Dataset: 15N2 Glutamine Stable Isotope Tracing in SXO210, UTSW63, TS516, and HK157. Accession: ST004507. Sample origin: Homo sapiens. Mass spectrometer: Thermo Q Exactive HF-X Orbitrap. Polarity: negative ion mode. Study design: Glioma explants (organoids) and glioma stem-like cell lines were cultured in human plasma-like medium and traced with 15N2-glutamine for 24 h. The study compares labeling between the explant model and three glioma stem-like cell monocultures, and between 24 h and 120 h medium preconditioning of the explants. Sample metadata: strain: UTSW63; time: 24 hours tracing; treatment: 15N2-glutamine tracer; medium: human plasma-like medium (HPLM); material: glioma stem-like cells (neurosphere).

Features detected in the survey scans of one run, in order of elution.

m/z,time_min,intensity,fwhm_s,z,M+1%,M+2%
211.964,8.77,5.7e4,8,-,-,-
121.039,8.77,4.7e4,14,-,-,-
233.013,8.77,4.7e4,8,-,-,-
173.082,8.77,4.3e4,15,-,-,-
136.999,8.79,6.9e5,28,-,-,-
174.028,8.79,2.6e5,9,-,-,-
311.976,8.79,2.3e5,7,-,-,-
174.047,8.79,2.2e5,7,-,-,-
214.008,8.79,1.4e5,18,-,-,-
329.987,8.79,1.4e5,10,-,-,-
243.098,8.79,1.2e5,6,-,-,-
157.027,8.79,8.2e4,5,-,-,-
239.059,8.79,5.6e4,30,-,-,-
80.963,8.79,5.3e4,6,-,-,-
77.631,8.79,5.2e4,14,-,-,-
407.058,8.79,5.0e4,6,-,-,-
156.936,8.79,4.6e4,6,-,-,-
77.586,8.79,4.4e4,9,-,-,-
99.020,8.79,4.2e4,11,-,-,-
167.997,8.81,7.7e5,5,-,-,-
192.018,8.81,7.5e5,7,-,-,-
421.064,8.81,5.0e5,6,-,-,-
174.045,8.81,4.4e5,6,1,15,-
120.980,8.81,2.5e5,8,-,-,-
289.994,8.81,1.9e5,6,-,-,-
327.950,8.81,1.5e5,6,-,-,-
314.013,8.81,1.5e5,7,-,-,-
198.918,8.81,1.2e5,7,-,-,-
351.969,8.81,1.2e5,7,-,-,-
131.035,8.81,1.1e5,61,-,-,-
526.076,8.81,1.1e5,6,-,-,-
459.020,8.81,1.1e5,5,-,-,-
176.936,8.81,1.0e5,7,-,-,-
654.082,8.81,9.3e4,6,-,-,-
119.037,8.81,8.1e4,22,-,-,-
195.042,8.81,5.7e4,22,-,-,-
171.031,8.81,5.5e4,20,-,-,-
119.031,8.81,4.5e4,18,-,-,-
223.028,8.81,4.1e4,25,-,-,-
323.028,8.82,6.8e5,9,1,9,-
273.038,8.82,5.2e5,8,-,-,-
247.984,8.82,3.6e5,8,-,-,-
288.005,8.82,2.5e5,8,-,-,-
443.046,8.82,2.4e5,7,-,-,-
78.972,8.82,1.9e5,7,-,-,-
324.025,8.82,1.4e5,8,-,-,-
367.943,8.82,9.5e4,7,-,-,-
211.025,8.82,8.9e4,7,-,-,-
315.146,8.82,8.6e4,12,-,-,-
85.004,8.82,7.1e4,22,-,-,-
219.978,8.82,6.5e4,8,-,-,-
212.078,8.82,5.4e4,84,-,-,-
239.034,8.82,3.9e4,13,-,-,-
221.060,8.84,8.2e5,10,1,7,5
112.051,8.84,2.3e5,6,-,-,-
447.046,8.84,2.2e5,9,-,-,-
322.044,8.84,1.2e5,11,-,-,-
170.012,8.84,1.1e5,18,-,-,-
158.925,8.84,6.9e4,7,-,-,-
213.018,8.86,9.2e4,68,-,-,-
168.994,8.86,7.4e4,7,-,-,-
243.042,8.86,6.4e4,10,-,-,-
137.024,8.86,5.6e4,15,-,-,-
467.035,8.86,4.6e4,5,-,-,-
222.057,8.86,3.8e4,6,-,-,-
88.041,8.88,3.0e5,7,-,-,-
613.139,8.88,2.2e5,9,-,-,-
614.136,8.88,1.6e5,9,1,38,-
606.797,8.88,1.6e5,8,-,-,-
605.799,8.88,1.6e5,8,-,-,-
685.049,8.88,1.3e5,8,-,-,-
563.068,8.88,1.0e5,9,-,-,-
273.073,8.88,8.9e4,10,-,-,-
494.047,8.88,8.2e4,8,-,-,-
118.004,8.88,7.3e4,18,-,-,-
862.072,8.88,5.9e4,5,-,-,-
151.520,8.88,5.7e4,7,-,-,-
151.769,8.88,5.2e4,7,-,-,-
330.033,8.88,4.8e4,51,-,-,-
109.040,8.88,4.7e4,66,-,-,-
614.060,8.88,4.1e4,6,-,-,-
628.056,8.90,8.9e5,9,-,-,-
87.045,8.90,7.1e5,33,-,-,-
356.992,8.90,4.8e5,8,1,9,-
644.030,8.90,4.7e5,12,-,-,-
645.026,8.90,3.8e5,9,1,32,-
684.051,8.90,1.7e5,7,-,-,-
606.354,8.90,1.5e5,7,-,-,-
607.353,8.90,1.5e5,7,-,-,-
382.550,8.90,1.4e5,10,-,-,-
666.012,8.90,1.1e5,13,-,-,-
323.042,8.90,1.1e5,7,-,-,-
247.093,8.90,8.3e4,10,-,-,-
116.928,8.90,8.1e4,7,-,-,-
390.952,8.90,6.0e4,9,-,-,-
291.176,8.90,5.1e4,7,-,-,-
629.052,8.92,7.9e5,9,1,18,-
710.047,8.92,2.3e5,7,-,-,-
111.020,8.92,2.2e5,15,-,-,-
711.044,8.92,1.7e5,8,1,39,-
374.979,8.92,1.2e5,7,-,-,-
461.081,8.92,1.2e5,6,-,-,-
338.988,8.92,1.1e5,6,-,-,-
667.009,8.92,1.1e5,9,-,-,-
651.035,8.92,9.4e4,9,-,-,-
293.087,8.92,7.9e4,10,-,-,-
636.542,8.92,7.4e4,7,-,-,-
376.975,8.92,6.7e4,7,-,-,-
351.997,8.92,6.5e4,8,-,-,-
384.983,8.92,6.3e4,9,-,-,-
564.065,8.92,6.2e4,8,-,-,-
628.555,8.92,5.5e4,8,-,-,-
392.950,8.92,5.5e4,6,-,-,-
636.043,8.92,5.3e4,7,-,-,-
246.968,8.94,3.4e5,8,-,-,-
303.530,8.94,2.9e5,13,-,-,-
650.038,8.94,1.2e5,12,-,-,-
228.957,8.94,1.1e5,7,-,-,-
606.789,8.94,8.7e4,10,-,-,-
606.345,8.94,7.8e4,8,-,-,-
607.344,8.94,7.5e4,8,-,-,-
190.035,8.94,7.1e4,20,-,-,-
272.089,8.94,6.4e4,12,-,-,-
379.135,8.94,6.2e4,12,-,-,-
299.965,8.94,6.0e4,9,-,-,-
194.013,8.94,5.9e4,5,-,-,-
219.016,8.94,5.2e4,59,-,-,-
78.961,8.94,5.2e4,9,-,-,-
116.983,8.94,4.9e4,5,-,-,-
171.066,8.94,4.8e4,52,-,-,-
173.057,8.94,4.6e4,26,-,-,-
160.010,8.94,4.5e4,13,-,-,-
463.168,8.94,3.9e4,8,-,-,-
324.945,8.96,3.0e5,7,-,-,-
224.023,8.96,9.3e4,5,-,-,-
139.007,8.96,9.1e4,28,-,-,-
295.966,8.96,4.6e4,26,-,-,-
369.982,8.98,2.1e5,10,-,-,-
333.971,8.98,1.5e5,24,-,-,-
188.056,8.98,6.6e4,8,-,-,-
411.948,8.98,4.7e4,22,-,-,-
315.960,8.98,4.4e4,22,-,-,-
144.030,8.98,4.1e4,48,-,-,-
347.003,9.00,1.7e5,10,-,-,-
385.957,9.00,1.4e5,10,-,-,-
219.062,9.00,1.0e5,8,-,-,-
177.919,9.00,9.8e4,15,-,-,-
347.039,9.00,9.7e4,9,-,-,-
319.114,9.00,7.7e4,6,-,-,-
348.998,9.00,7.1e4,10,-,-,-
217.046,9.00,5.5e4,9,-,-,-
119.059,9.00,5.2e4,101,-,-,-
234.062,9.00,5.0e4,7,-,-,-
130.957,9.00,4.3e4,30,-,-,-
332.974,9.00,4.0e4,22,-,-,-
110.940,9.00,4.0e4,28,-,-,-
109.004,9.02,6.8e5,5,-,-,-
189.051,9.02,5.3e5,9,1,5,-
328.980,9.02,3.9e5,7,1,9,8
327.984,9.02,9.7e4,8,-,-,-
190.048,9.02,6.9e4,6,-,-,-
251.003,9.04,5.0e5,9,-,-,-
286.912,9.04,1.1e5,26,-,-,-
328.058,9.04,8.5e4,52,-,-,-
169.012,9.04,7.1e4,8,-,-,-
92.928,9.04,4.7e4,25,-,-,-
137.035,9.04,4.0e4,80,-,-,-
119.947,9.04,4.0e4,14,-,-,-
129.019,9.06,8.6e5,7,1,4,-
258.921,9.06,2.8e5,87,-,-,-
229.012,9.06,1.1e5,9,-,-,-
250.007,9.06,1.1e5,8,-,-,-
103.040,9.06,1.0e5,11,-,-,-
85.029,9.06,8.4e4,14,-,-,-
145.062,9.06,4.1e4,19,-,-,-
406.958,9.06,4.0e4,5,-,-,-
560.140,9.09,3.9e4,8,-,-,-
426.022,9.11,2.5e5,12,-,-,-
337.000,9.11,9.1e4,6,-,-,-
341.025,9.11,9.1e4,9,-,-,-
282.957,9.11,6.6e4,31,-,-,-
173.009,9.11,6.6e4,8,-,-,-
154.014,9.11,4.5e4,9,-,-,-
172.025,9.11,4.1e4,13,-,-,-
356.999,9.11,3.9e4,9,-,-,-
119.037,9.11,3.8e4,18,-,-,-
200.954,9.13,5.6e4,31,-,-,-
155.009,9.13,5.6e4,18,-,-,-
175.940,9.13,5.0e4,19,-,-,-
378.981,9.13,4.7e4,7,-,-,-
267.028,9.13,4.5e4,21,-,-,-
215.021,9.13,4.3e4,27,-,-,-
157.062,9.13,4.2e4,35,-,-,-
145.999,9.13,4.0e4,42,-,-,-
154.026,9.15,5.1e5,7,-,-,-
116.035,9.15,2.4e5,11,-,-,-
298.931,9.15,9.1e4,25,-,-,-
252.924,9.15,7.7e4,9,-,-,-
260.975,9.15,6.2e4,20,-,-,-
209.012,9.15,6.2e4,11,-,-,-
154.928,9.15,5.7e4,22,-,-,-
314.905,9.15,5.0e4,38,-,-,-
237.988,9.15,4.8e4,14,-,-,-
136.999,9.17,6.3e5,8,-,-,-
178.972,9.17,2.9e5,26,-,-,-
174.947,9.17,2.7e5,20,-,-,-
140.917,9.17,1.8e5,12,-,-,-
194.946,9.17,1.1e5,16,-,-,-
96.952,9.17,5.0e4,27,-,-,-
229.048,9.19,7.7e5,6,-,-,-
350.102,9.19,3.0e5,11,-,-,-
216.928,9.19,7.8e4,18,-,-,-
122.907,9.19,7.4e4,13,-,-,-
101.024,9.21,7.0e5,19,-,-,-
435.119,9.21,4.9e5,9,1,11,10
436.115,9.21,2.4e5,8,-,-,-
351.099,9.21,1.1e5,11,-,-,-
234.913,9.21,7.1e4,13,-,-,-
372.084,9.21,4.5e4,11,-,-,-
457.101,9.21,4.4e4,8,-,-,-
346.993,9.23,7.6e5,12,-,-,-
225.018,9.23,1.9e5,9,-,-,-
95.980,9.23,9.5e4,193,-,-,-
96.960,9.23,4.3e4,19,-,-,-
298.069,9.23,4.0e4,6,-,-,-
135.031,9.25,4.4e4,6,-,-,-
303.003,9.27,1.1e5,13,-,-,-
540.053,9.27,4.5e4,9,-,-,-
110.036,9.29,7.6e5,13,-,-,-
103.003,9.29,3.0e5,9,-,-,-
166.996,9.29,1.2e5,5,-,-,-
289.033,9.29,1.2e5,11,-,-,-
137.003,9.29,1.1e5,25,-,-,-
426.077,9.29,7.6e4,9,-,-,-
344.975,9.29,7.4e4,7,-,-,-
425.080,9.31,3.4e5,11,1,14,11
335.047,9.31,8.4e4,9,-,-,-
447.062,9.31,7.1e4,9,-,-,-
182.970,9.31,4.5e4,7,-,-,-
469.044,9.31,4.2e4,6,-,-,-
136.999,9.33,6.2e5,14,-,-,-
116.928,9.33,1.5e5,28,-,-,-
93.009,9.33,5.2e4,35,-,-,-
119.011,9.33,4.4e4,26,-,-,-
156.991,9.35,6.8e5,7,-,-,-
187.986,9.35,5.4e5,12,-,-,-
160.975,9.35,5.4e5,12,-,-,-
170.960,9.35,2.6e5,13,-,-,-
248.999,9.35,4.5e4,6,-,-,-
344.032,9.35,4.5e4,46,-,-,-
135.031,9.37,1.1e5,7,-,-,-
224.828,9.39,6.5e4,21,-,-,-
362.906,9.39,4.7e4,35,-,-,-
283.054,9.39,4.5e4,29,-,-,-
203.023,9.39,3.9e4,27,-,-,-
230.045,9.43,1.8e5,12,-,-,-
135.031,9.43,1.4e5,8,-,-,-
71.014,9.45,1.7e5,13,-,-,-
154.996,9.45,5.7e4,7,-,-,-
252.973,9.45,5.5e4,6,-,-,-
168.031,9.45,5.3e4,66,-,-,-
259.920,9.45,5.0e4,85,-,-,-
136.999,9.47,6.6e5,16,-,-,-
314.965,9.47,4.9e5,9,-,-,-
235.991,9.47,3.3e5,9,-,-,-
313.969,9.47,1.4e5,8,-,-,-
257.924,9.47,9.4e4,88,-,-,-
535.037,9.47,7.9e4,12,-,-,-
237.987,9.47,7.8e4,7,-,-,-
321.063,9.47,5.7e4,6,-,-,-
141.020,9.47,5.2e4,26,-,-,-
89.026,9.47,4.5e4,22,-,-,-
587.029,9.49,3.6e5,12,1,19,-
133.043,9.49,1.6e5,13,-,-,-
609.011,9.49,8.7e4,11,-,-,-
315.965,9.49,5.1e4,7,-,-,-
167.002,9.49,4.9e4,8,-,-,-
282.020,9.49,4.9e4,9,-,-,-
319.043,9.49,4.5e4,8,-,-,-
101.042,9.49,4.4e4,116,-,-,-
392.942,9.49,4.3e4,11,-,-,-
164.010,9.51,7.0e5,176,-,-,-
199.969,9.51,3.4e5,8,-,-,-
603.003,9.51,1.8e5,11,1,23,-
241.012,9.51,1.6e5,12,-,-,-
133.018,9.51,9.1e4,5,-,-,-
291.083,9.51,7.6e4,9,-,-,-
180.952,9.51,5.3e4,79,-,-,-
337.898,9.51,5.2e4,59,-,-,-
116.928,9.53,1.9e5,9,-,-,-
624.985,9.53,8.3e4,12,-,-,-
224.827,9.53,6.9e4,11,-,-,-
211.004,9.53,5.4e4,6,-,-,-
685.007,9.53,4.7e4,8,-,-,-
259.022,9.54,4.8e5,9,-,-,-
139.999,9.56,3.2e5,33,-,-,-
182.997,9.56,1.6e5,8,-,-,-
356.898,9.56,5.3e4,75,-,-,-
99.020,9.56,4.0e4,39,-,-,-
208.934,9.58,9.0e5,21,-,-,-
135.945,9.58,7.2e5,38,-,-,-
210.931,9.58,3.4e5,22,-,-,-
220.944,9.58,1.8e5,80,-,-,-
209.934,9.58,8.6e4,21,-,-,-
194.997,9.58,7.2e4,7,-,-,-
211.931,9.58,4.7e4,16,-,-,-
169.030,9.58,4.3e4,11,-,-,-
166.054,9.60,3.0e5,211,-,-,-
120.971,9.60,4.3e4,7,-,-,-
146.009,9.60,4.1e4,7,-,-,-
213.186,9.60,3.8e4,15,-,-,-
137.998,9.62,1.0e5,7,-,-,-
339.927,9.62,4.0e4,84,-,-,-
275.088,9.64,6.2e5,9,1,9,5
276.085,9.64,3.1e5,9,1,9,-
262.955,9.64,1.8e5,39,-,-,-
297.070,9.64,7.9e4,8,-,-,-
298.067,9.64,4.6e4,6,-,-,-
280.957,9.64,4.4e4,83,-,-,-
309.170,9.64,3.9e4,82,-,-,-
215.032,9.66,7.7e5,53,1,6,31
116.972,9.66,2.0e5,54,-,-,-
167.997,9.66,5.5e4,8,-,-,-
242.051,9.66,5.2e4,21,-,-,-
368.919,9.66,4.1e4,25,-,-,-
181.009,9.68,2.8e5,81,-,-,-
173.957,9.68,2.4e5,52,-,-,-
116.928,9.68,2.3e5,9,-,-,-
232.979,9.68,1.9e5,56,-,-,-
235.953,9.68,1.5e5,20,-,-,-
340.924,9.68,1.5e5,52,1,16,-
302.947,9.68,8.3e4,40,-,-,-
313.931,9.68,4.4e4,12,-,-,-
204.970,9.70,1.4e5,72,-,-,-
276.931,9.70,7.3e4,62,-,-,-
310.902,9.70,4.2e4,48,-,-,-
143.991,9.70,4.0e4,47,-,-,-
288.909,9.72,5.8e4,19,-,-,-
136.999,9.74,6.1e5,8,-,-,-
286.912,9.74,1.3e5,21,-,-,-
152.986,9.76,2.6e5,7,-,-,-
176.033,9.76,4.5e4,6,-,-,-
124.999,9.78,6.1e5,51,-,-,-
175.036,9.78,7.3e4,6,-,-,-
344.958,9.78,6.1e4,36,-,-,-
324.945,9.80,4.6e4,8,-,-,-
336.898,9.82,1.9e5,101,-,-,-
339.063,9.82,9.9e4,7,-,-,-
246.968,9.82,5.9e4,13,-,-,-
335.902,9.82,5.9e4,30,-,-,-
96.977,9.82,4.8e4,18,-,-,-
204.005,9.82,4.7e4,60,-,-,-
396.865,9.82,4.2e4,29,-,-,-
655.109,9.82,4.1e4,12,-,-,-
137.940,9.84,5.6e5,11,-,-,-
338.066,9.84,3.4e5,8,1,11,-
305.068,9.84,2.6e5,11,-,-,-
633.126,9.84,1.1e5,11,1,40,-
305.566,9.84,9.2e4,11,2,53,-
186.013,9.84,7.7e4,73,-,-,-
272.089,9.84,5.2e4,14,-,-,-
649.100,9.84,5.0e4,9,-,-,-
742.068,9.84,4.8e4,12,-,-,-
611.144,9.86,6.0e5,11,1,43,15
263.973,9.86,1.2e5,13,-,-,-
203.067,9.86,7.8e4,18,-,-,-
252.490,9.86,7.2e4,13,-,-,-
341.999,9.86,6.0e4,12,-,-,-
186.933,9.86,5.1e4,29,-,-,-
304.078,9.86,5.0e4,8,-,-,-
323.037,9.86,5.0e4,19,-,-,-
671.083,9.86,4.3e4,7,-,-,-
663.904,9.86,3.9e4,12,-,-,-
527.970,9.88,5.3e5,15,1,9,4
543.944,9.88,3.0e5,14,-,-,-
184.938,9.88,1.1e5,49,-,-,-
293.987,9.88,1.0e5,12,-,-,-
139.938,9.88,8.0e4,14,-,-,-
174.992,9.88,7.9e4,19,-,-,-
647.916,9.88,7.1e4,14,1,37,-
620.020,9.88,6.0e4,13,-,-,-
581.900,9.88,5.9e4,12,-,-,-
237.091,9.88,4.9e4,36,-,-,-
94.030,9.88,4.6e4,27,-,-,-
535.951,9.88,4.1e4,11,-,-,-
587.979,9.90,8.5e5,14,1,25,17
343.995,9.90,7.5e5,14,1,13,-
506.985,9.90,3.6e5,13,1,28,12
527.958,9.90,3.3e5,14,1,21,16
325.184,9.90,1.8e5,43,1,27,-
263.977,9.90,1.6e5,12,-,-,-
311.168,9.90,1.3e5,23,-,-,-
402.995,9.90,9.5e4,11,-,-,-
109.942,9.90,8.3e4,12,-,-,-
195.992,9.90,7.7e4,9,-,-,-
603.957,9.90,7.3e4,14,-,-,-
565.913,9.90,7.0e4,15,-,-,-
200.986,9.90,6.1e4,11,-,-,-
297.153,9.90,5.1e4,26,-,-,-
339.200,9.90,4.9e4,21,-,-,-
